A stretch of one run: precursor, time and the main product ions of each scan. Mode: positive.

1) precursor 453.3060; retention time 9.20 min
435.3338:32 435.3184:23 409.3486:22 408.3435:23 408.3274:25 407.3309:52 407.3172:36 372.1754:31 371.1685:40 313.2755:60 297.2264:21 217.1957:25 215.1856:21 205.1605:100 203.1793:67 201.1682:63 201.1597:61 189.1647:94 187.1535:27 187.1444:41 177.1682:26 177.1572:26 177.0993:21 173.1333:30 163.1136:22 161.1337:22 161.1261:23 159.1212:48 147.1184:32 145.1038:20 135.1184:21 121.1062:23 121.1004:29 119.0900:30 119.0825:24 107.0852:22

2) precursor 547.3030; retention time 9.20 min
532.9550:7 449.3391:8 431.9825:7 404.1043:4 380.2262:5 379.2029:7 366.2367:7 322.2074:6 322.1954:9 279.1748:6 278.1759:100 260.1534:5 233.1512:5 103.0384:12

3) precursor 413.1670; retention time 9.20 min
405.9272:11 377.1636:9 373.2626:16 373.2455:100 372.1660:22 360.2938:14 358.2090:28 355.0857:14 340.2784:9 337.2767:34 332.7998:9 321.2070:9 313.2865:9 313.1615:9 290.1557:12 271.2470:10 269.0590:10 263.1346:8 261.1209:9 259.2174:11 256.0848:9 235.1296:8 231.0765:12 229.1684:8 229.1354:9 208.0779:11 207.0653:10 205.1628:10 197.1100:18 185.0805:9 185.0610:11 165.0525:9 159.1134:9 141.0926:9 119.0867:17 67.0574:13

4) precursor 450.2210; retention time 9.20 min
434.1490:35 432.3264:35 415.2446:41 409.2626:64 406.2950:36 404.3877:70 391.1802:38 388.3247:57 387.1953:55 369.1455:77 366.1573:35 363.1772:52 355.2281:54 351.1587:35 351.1311:65 350.3552:68 349.1572:52 329.1743:38 298.7420:39 298.2860:81 280.2017:36 276.1408:42 265.2166:39 233.1130:39 224.1710:35 222.1859:45 220.1123:35 203.1446:36 203.0782:86 199.1195:100 191.1222:38 190.0496:45 187.0556:43 167.1131:33 155.0295:68 149.0968:58

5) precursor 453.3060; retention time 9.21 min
453.3120:17 435.3380:17 408.3333:59 407.3326:92 389.3199:16 371.1737:26 371.1622:25 313.2768:76 247.1718:14 219.1750:40 217.1571:15 205.1605:78 203.1876:20 203.1794:56 203.1409:24 202.1661:32 201.1791:16 201.1648:100 189.1705:35 189.1593:29 187.1463:57 177.1676:31 175.1462:19 163.1516:16 163.1451:16 159.1185:26 149.1324:18 147.1190:13 145.1009:19 135.0814:37 133.0998:31 121.1016:23 119.0867:43 109.1013:23 107.0856:27 105.0736:14

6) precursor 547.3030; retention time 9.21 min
530.3042:9 520.3165:8 512.1296:13 507.7714:18 507.2485:9 506.2840:10 490.0532:7 488.3514:7 454.2623:8 381.1907:9 379.2074:9 369.1403:10 367.2421:7 366.2318:11 351.2222:9 329.2522:15 315.2328:13 312.6783:10 279.1742:9 279.1511:8 278.1902:26 278.1735:100 257.1156:7 250.1748:8 250.1629:7 203.1434:7 191.0991:19 184.1189:8 181.9959:9 147.0615:12 133.0815:8 103.0803:12 103.0374:21 99.0796:11 87.0454:7 73.0613:7

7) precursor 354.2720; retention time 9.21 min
308.2960:9 254.2136:6 237.1993:9 236.2021:100 218.2030:6 218.1906:13 209.2073:16 208.2074:85 191.1781:8 166.1614:10 166.1534:7 152.1445:27 149.1351:5 138.1367:6 138.1301:21 135.1153:5 124.1143:14 121.1039:8 107.0863:5 100.1131:15 100.1080:5 83.0851:5

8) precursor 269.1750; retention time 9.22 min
269.1779:20 254.1013:16 252.1856:31 252.1730:100 241.1023:17 240.1725:19 240.0957:31 228.1409:17 228.1279:25 226.1656:34 225.1887:12 214.1219:22 213.1580:16 213.1417:22 213.0497:12 212.1547:12 200.1082:83 199.1369:25 198.1259:13 197.1303:30 186.0975:18 185.1259:19 184.1086:26 171.1042:50 162.0834:17 160.0814:20 142.1554:12 137.1339:14 129.0364:14 123.1217:11 118.0776:12 100.9943:38 95.0938:25 95.0853:16 93.0688:11 88.0766:13

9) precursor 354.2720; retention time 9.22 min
254.8731:4 254.2132:5 237.2026:18 236.2012:100 218.1943:5 209.2217:6 209.2111:8 208.2065:98 191.1914:7 191.1807:7 166.1640:14 166.1534:7 152.1486:10 152.1396:21 138.1263:19 137.1335:4 124.1143:16 100.1180:6 100.1109:9 98.0970:7 95.0888:5 85.1071:6 83.0910:4 81.0759:5 81.0707:7

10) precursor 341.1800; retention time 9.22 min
323.1938:16 305.2486:8 301.2386:14 299.9055:8 297.2191:10 296.2013:9 287.2061:13 283.2664:100 279.1345:8 263.1440:11 259.1630:9 242.1990:14 241.2384:10 239.1063:9 237.0229:8 235.1718:9 191.1779:8 183.1194:15 178.1345:10 175.1054:9 169.0674:12 159.1535:22 159.0817:10 149.1316:8 143.0811:10 141.0709:17 133.1083:9 131.0120:9 129.0697:8 121.1065:24 112.1272:15 111.1224:10 105.0773:10 93.0787:31 87.0301:13 78.9878:10

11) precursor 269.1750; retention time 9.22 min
252.1819:62 252.1720:28 241.0918:13 240.0852:21 228.1446:12 228.1365:38 223.1322:13 214.1318:24 214.1141:13 212.1620:14 200.1076:100 199.1404:14 199.1311:30 198.1317:17 194.1042:13 188.1105:29 185.1231:30 184.1126:38 171.1035:52 171.0714:15 170.0938:14 169.0991:15 167.0856:12 165.1716:14 165.0694:14 163.0267:22 158.1050:19 158.0689:21 149.1364:22 145.1019:13 144.0871:14 133.1020:23 131.0846:22 121.1032:14 113.0455:28 109.1038:15

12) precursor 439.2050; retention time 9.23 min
358.1526:11 357.1467:100

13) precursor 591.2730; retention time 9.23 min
572.9728:4 554.3154:11 547.4838:9 500.1691:5 469.1481:7 444.8282:6 410.2437:5 392.1853:5 367.2245:9 366.2257:12 364.2459:5 339.2142:13 322.2093:10 322.1953:6 318.2592:6 294.2069:6 294.1910:8 279.9291:5 279.1846:5 279.1763:11 278.1764:100 275.1990:5 265.1051:4 235.1157:4 215.1482:4 147.1062:6 147.0637:4 103.0730:4 103.0392:19 87.0433:5

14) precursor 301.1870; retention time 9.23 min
285.1274:16 273.1360:31 258.2339:12 255.2145:47 255.2038:20 244.1232:15 227.1832:12 227.1415:12 223.1133:16 206.1499:13 199.1531:55 191.1060:12 186.1323:13 185.1327:35 175.0718:22 174.1141:29 174.0632:12 173.1317:28 164.1485:12 161.1449:12 153.0946:23 147.1173:84 146.1116:21 145.1007:12 143.0834:32 135.1183:39 133.0996:100 132.0929:18 125.1014:39 123.1120:23 121.1021:22 107.0914:33 105.0730:44 93.9012:16 93.0716:17 91.0571:64

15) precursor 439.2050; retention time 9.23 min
358.1503:14 357.1489:100

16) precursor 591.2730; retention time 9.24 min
578.8008:6 574.1815:6 573.3029:5 551.1076:5 549.8403:5 545.4490:8 528.3317:7 513.2123:6 487.2471:5 481.2993:10 471.7744:11 458.4119:7 400.3090:8 398.1625:7 397.1458:6 392.8319:6 389.1781:5 388.1451:7 366.2392:8 366.2228:12 339.2108:19 324.1599:11 322.1944:19 295.1870:9 294.1925:20 279.1754:26 279.1417:6 278.1778:100 277.0298:5 194.0735:5 157.0567:11 147.1017:6 135.0851:5 133.0893:6 103.0760:8 103.0401:12

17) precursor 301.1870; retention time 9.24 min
275.0536:37 269.1373:18 259.1701:19 259.1321:37 255.2091:100 244.2182:52 234.1893:17 225.8098:22 220.1719:27 204.1730:21 204.1402:20 203.1009:20 199.1557:70 192.0851:30 191.1114:31 190.1563:31 187.1031:23 173.1312:37 172.0929:18 156.1226:20 153.0659:20 149.1324:21 149.0933:18 147.1197:74 143.0833:40 135.1167:21 135.0811:22 133.0978:33 131.0834:56 121.1017:59 119.0820:32 119.0653:17 105.0718:17 92.8783:18 91.0630:32 88.0772:20

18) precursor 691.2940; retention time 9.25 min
358.1503:5 357.1502:100

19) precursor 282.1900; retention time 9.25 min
282.1940:100 265.1577:14 240.1799:13 239.0595:8 238.1608:13 237.1650:10 233.1412:15 225.1684:14 225.1557:15 224.1458:17 224.0886:8 214.1266:8 213.1423:11 212.1371:20 200.2050:11 199.1353:8 198.1178:8 198.0757:9 197.1241:9 196.1116:13 184.1111:9 178.1680:8 178.0757:9 172.0490:8 171.0894:9 149.1343:17 149.0991:8 145.0695:8 138.0659:9 134.0951:16 123.1151:21 121.1003:25 114.0935:9 107.0836:19 95.0876:9 81.0790:10

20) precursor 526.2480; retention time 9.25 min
509.2887:14 491.2568:26 490.3531:19 486.3187:23 485.2600:11 473.3291:13 468.2693:12 444.3617:20 399.1818:13 363.1484:25 357.0172:11 351.1941:15 343.1709:11 329.1768:10 327.3055:11 312.1572:25 312.1430:17 305.1865:13 305.1361:11 297.1596:15 296.1650:15 263.1339:15 259.1379:18 238.1110:16 235.1598:13 224.1665:22 211.0860:62 210.0905:100 163.0846:17 159.1208:13 139.9213:14 138.0655:12 137.0990:18 128.1052:11 123.0458:25 110.0333:26

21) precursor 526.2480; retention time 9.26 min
509.2198:9 497.9801:5 494.3632:8 491.2785:6 486.3579:6 465.3083:6 464.7076:8 454.3913:9 436.2453:17 431.3353:8 427.1434:7 426.2245:11 405.2888:5 388.3350:6 371.8108:7 327.1682:5 312.1481:9 311.1442:24 310.1406:24 309.1276:8 263.2045:5 255.1342:9 238.1291:16 238.1098:15 224.1800:13 211.0986:21 211.0884:20 210.0879:100 209.1235:18 207.0753:10 163.1066:6 139.0737:5 138.0683:25 123.0386:6 110.0360:21 109.1059:5

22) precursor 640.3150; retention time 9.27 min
623.8312:44 623.3892:43 623.3570:43 618.3012:48 605.4318:48 605.3665:63 601.2308:80 600.3612:43 600.2705:48 596.3613:44 582.3494:67 577.3364:67 538.9922:52 525.3327:46 511.2337:72 484.7804:70 459.9932:46 447.2749:44 441.2169:48 393.2339:46 393.1213:76 381.1659:41 371.0713:43 337.1221:41 331.2001:44 301.0510:44 299.2084:100 259.1039:41 217.1009:41 215.1264:76 171.1057:70 161.0579:44 140.0710:59 129.0679:52

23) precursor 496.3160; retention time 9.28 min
479.3444:16 478.3470:39 478.3185:14 461.3149:7 461.2069:9 455.2560:8 455.2296:14 451.2470:7 415.1197:12 414.1708:7 414.1324:11 409.3330:6 405.4758:5 401.3030:6 396.3370:15 384.2029:6 357.1493:16 356.2382:6 330.0540:7 306.2003:5 298.2874:8 293.1455:7 271.2038:5 261.0954:6 222.1228:5 198.0504:7 185.0855:10 184.0757:77 184.0680:38 178.1633:9 159.1203:6 129.0614:15 105.1129:8 105.0784:6 104.1077:100 100.1156:8

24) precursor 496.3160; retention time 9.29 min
496.3176:35 487.8208:11 479.1454:12 461.2851:16 455.3145:16 455.2433:16 455.2075:12 416.1391:23 414.1451:10 414.1255:37 412.1764:13 399.1388:7 392.2206:9 377.3309:10 373.0925:12 355.2037:10 353.1706:8 323.1755:11 313.2841:10 287.1526:12 269.1326:8 238.2574:13 223.0983:10 196.1599:11 189.1216:13 189.1027:9 185.0793:7 185.0705:14 184.0810:81 184.0706:96 178.1605:15 142.1162:9 135.0764:7 117.8598:7 104.1134:50 104.1064:100

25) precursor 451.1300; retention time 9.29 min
434.3353:49 433.2897:44 424.2907:41 415.2905:100 411.2115:29 410.2476:37 410.1961:55 403.2953:34 392.2428:29 370.2413:28 369.1568:67 369.1352:35 368.1670:30 351.1349:27 345.2289:29 345.1018:29 323.2405:32 280.1962:37 254.2472:39 234.2366:78 227.1813:34 219.1472:27 211.0794:48 203.1837:33 193.0499:26 191.1477:33 177.1568:28 177.0971:27 138.0967:40 135.1154:72 133.1131:75 130.1620:26 127.1175:26 120.0877:27 115.0461:64 89.0590:30

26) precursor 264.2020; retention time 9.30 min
262.2097:15 249.1472:16 248.1492:37 248.0841:17 238.0842:9 236.1434:41 236.0597:9 235.1364:100 234.1414:20 234.1212:8 223.1275:21 222.1839:17 221.1211:22 221.0998:8 182.1538:19 179.1284:8 179.0888:10 164.1495:13 146.0266:15 138.0996:11 135.0892:12 134.1102:38 131.0858:10 130.0773:9 126.0956:19 123.0753:8 121.1027:14 114.0910:8 110.1076:12 107.0825:8 93.0704:26 93.0644:8 84.0455:11 79.0608:12 75.0516:10 69.0755:8

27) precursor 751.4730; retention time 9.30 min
751.4811:100 734.5280:1 694.3151:1 691.3218:1 687.3616:1 687.3434:1 680.4668:2 671.3070:2 670.3384:2 670.2978:3 669.3042:5 666.5827:1 654.3114:1 653.4787:1 649.2433:1 634.8176:1 628.9465:1 604.1961:1 595.7881:2 572.8524:2 566.2886:1 558.2894:1 507.2203:1 441.2683:1 438.8098:1 417.2053:1 415.2056:2 376.2051:1 369.2007:1 357.1642:2 357.1453:1 355.1508:1 343.1996:1 233.1306:2 177.1129:1

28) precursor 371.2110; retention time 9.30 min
331.1945:34 313.2340:100 290.0761:20 283.1718:39 283.1649:17 272.0992:16 267.2686:20 265.1669:21 261.2610:17 250.1703:19 247.0370:25 245.1118:23 237.1654:17 233.1303:21 224.1511:27 224.0376:21 223.1453:41 205.1492:27 205.1201:17 192.1135:16 181.1100:21 178.0890:27 174.0575:38 173.0641:55 164.1171:27 163.1341:17 163.1194:25 163.1099:49 161.0981:19 160.1237:17 135.0862:17 126.0144:22 116.0383:25 105.0372:66 97.1116:17 86.1002:20

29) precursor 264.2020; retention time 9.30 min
250.1678:46 248.1525:57 248.1436:24 236.1309:36 235.1457:35 235.1347:100 234.1434:22 223.1391:47 222.1370:30 222.1229:55 221.1245:54 219.1263:25 209.0997:37 205.2010:30 204.1513:23 195.2065:41 181.1070:64 177.1639:24 176.1473:30 165.1708:29 161.1449:24 154.1212:36 154.0798:41 149.0220:57 137.1404:47 135.1201:37 131.0871:38 125.0772:28 117.0692:23 109.0997:22 107.0871:35 105.0724:35 95.0864:44 93.0692:35 91.0522:54 57.0489:23

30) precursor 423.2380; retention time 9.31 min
423.2396:51 406.3346:26 405.3510:23 395.2167:29 394.2137:100 394.1968:50 383.1935:27 378.3028:34 367.1887:45 362.2635:23 349.1786:50 341.2357:24 341.1709:40 338.1564:31 337.1810:28 322.3159:68 322.3055:53 310.2994:22 309.1472:29 256.1785:22 230.1756:26 217.1182:21 216.1107:72 211.1067:89 196.0927:23 191.1429:21 181.0955:22 179.1821:22 178.1761:50 165.1304:24 147.1262:26 141.0189:21 135.0836:42 134.1062:27 123.1124:27 86.1073:23

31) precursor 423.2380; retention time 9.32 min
423.2353:26 395.2138:33 394.2086:100 367.1835:27 366.1684:15 363.2091:11 342.1317:11 342.0961:16 341.1813:22 338.2344:14 323.1940:13 322.3262:34 322.3094:58 322.2747:18 309.1851:14 306.1987:11 297.2545:13 297.1722:11 288.1496:12 231.1373:31 219.2146:11 216.1138:18 207.0834:11 206.0880:12 200.0773:11 193.1466:11 169.0574:13 159.1190:11 158.1116:15 156.1088:15 139.1283:14 135.0852:12 125.0605:13 123.0857:25 109.1080:26 89.0605:17

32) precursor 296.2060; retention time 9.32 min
296.2097:100 291.6835:9 280.1284:42 279.2352:8 279.1259:14 269.2009:15 265.1151:21 265.1060:19 253.1898:8 253.1769:10 252.1450:8 251.0902:18 250.0754:12 246.2307:11 238.1497:9 237.1681:18 236.1184:8 225.1530:25 225.1439:7 224.0740:21 214.9288:8 214.1271:11 198.1292:27 193.9370:8 186.1400:18 173.1026:9 171.1232:9 156.0817:8 139.0785:12 109.1058:15 96.0925:9 95.0872:20 83.0537:15 81.0760:53 81.0711:21 67.0553:20

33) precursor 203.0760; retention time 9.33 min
188.0834:39 185.1014:23 175.0763:39 174.0690:74 170.0835:19 170.0725:77 169.0669:69 161.1042:58 161.0937:94 161.0592:17 160.0898:34 157.1097:17 152.0625:24 147.0796:40 146.0798:53 146.0704:100 145.0690:46 145.0625:83 143.0809:19 142.0849:17 142.0764:42 141.0699:61 133.1029:48 133.0666:33 131.0513:27 129.0708:57 128.0627:39 127.0575:28 121.0735:17 121.0644:74 117.0708:21 115.0549:39 105.0729:59 105.0665:44 91.0600:17 91.0537:29

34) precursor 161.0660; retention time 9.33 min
159.0764:4 146.0716:76 145.0636:65 141.0649:6 133.1005:4 133.0704:5 132.0621:5 132.0538:5 131.0500:68 130.0796:4 129.0668:6 128.0618:59 127.0533:31 122.0723:6 121.0663:100 118.0813:7 117.0718:26 117.0648:10 116.0611:24 115.0537:16 107.0489:15 106.0779:5 105.0756:31 105.0708:83 104.0639:5 103.0536:22 91.0682:6 91.0575:17 91.0515:13 77.0374:9

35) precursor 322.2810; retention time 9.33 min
305.1318:20 304.2358:23 289.1296:19 282.1798:17 281.1883:17 276.2439:35 265.2512:19 254.1554:19 234.1534:47 229.1224:17 215.1784:17 213.0643:38 206.0870:19 198.1379:18 198.1005:17 165.1281:17 159.1237:20 147.1195:19 146.1068:27 139.1146:18 135.1245:28 135.1167:56 135.0765:17 129.0785:27 125.1005:28 125.0946:22 121.1028:25 119.0826:41 111.1177:54 111.0811:18 109.1084:20 109.1026:53 97.1093:41 95.0894:100 81.0708:21 69.0707:40

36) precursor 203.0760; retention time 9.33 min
188.0851:25 185.0970:39 175.0769:13 174.0748:25 174.0617:16 170.0747:55 169.0670:27 161.0963:96 160.0882:28 159.0798:11 158.0722:14 157.1020:16 152.0618:10 147.0792:34 146.0733:100 145.0663:99 143.0841:23 142.0764:51 141.0692:40 133.1080:14 133.0996:25 131.0500:24 129.0766:26 129.0690:22 128.0619:22 127.0579:25 121.0712:25 121.0625:56 119.0907:15 119.0844:15 117.0705:15 115.0562:30 106.0773:12 105.0759:24 105.0694:79 91.0535:13

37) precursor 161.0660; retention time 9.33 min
146.0742:83 145.0781:14 145.0659:90 144.0937:7 144.0624:5 133.1027:7 133.0635:10 132.0602:10 132.0490:20 131.0488:100 128.0604:23 127.0630:9 127.0562:10 127.0494:12 121.0710:30 121.0635:64 119.0904:5 119.0547:4 117.0749:25 117.0680:19 116.0618:10 115.0572:23 107.0710:5 107.0498:15 106.0756:9 105.0696:68 103.0566:38 102.0444:4 93.0694:6 91.0549:33 89.0388:4 79.0542:8 79.0496:7 77.0438:6 77.0368:13

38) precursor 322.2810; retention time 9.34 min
292.1776:40 282.1833:53 282.0554:44 281.1977:43 276.1978:47 269.1758:39 265.2545:25 265.0045:25 251.1670:26 249.0781:33 245.1585:31 236.2085:26 235.1056:26 213.0920:27 207.0668:40 205.0568:39 197.1193:44 194.1248:27 191.1735:31 191.1060:32 165.1697:42 164.1177:71 163.0750:43 161.1347:39 149.1387:34 135.1158:100 129.0699:27 127.1059:42 123.1220:25 121.0997:81 109.1051:43 105.0701:27 95.0895:92 93.0723:25 91.0515:27 79.0508:24

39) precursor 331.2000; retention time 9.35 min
313.1797:19 303.2447:19 285.1922:22 285.1665:16 260.1642:16 259.0920:20 254.0339:25 250.8899:16 247.1869:16 243.1711:16 233.0471:28 232.1342:19 227.0932:19 220.1745:16 213.0860:18 206.1840:16 206.1095:21 202.1402:20 191.0939:16 184.0648:32 181.1049:16 159.1185:34 145.1035:20 145.0325:15 137.0920:15 136.1084:16 113.0582:19 111.0462:16 109.1021:16 107.0925:36 95.0506:100 91.0577:30 85.0099:17 81.0690:18 71.0508:23 62.0140:19

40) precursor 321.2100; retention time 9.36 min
307.0698:34 304.1058:24 303.1789:33 303.1466:27 281.1987:100 281.0453:24 266.2050:31 263.2515:38 261.1505:28 235.0753:32 218.0817:24 215.1824:51 195.0683:35 194.9018:26 191.1137:24 187.1473:24 186.1030:33 182.1015:26 177.0965:25 170.9934:24 147.1220:30 143.0821:38 137.9664:28 135.1189:48 133.1051:28 133.0977:69 121.1017:44 119.0964:23 111.0450:39 109.1090:40 109.0965:24 107.0920:41 100.1100:27 99.0890:64 95.0869:23 95.0520:24

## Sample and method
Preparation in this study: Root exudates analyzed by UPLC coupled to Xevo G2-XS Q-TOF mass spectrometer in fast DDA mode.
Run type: pooled QC
Project: CoverCrop RootExudates LCMS/MS DDA
Keywords: cover crops
Accession: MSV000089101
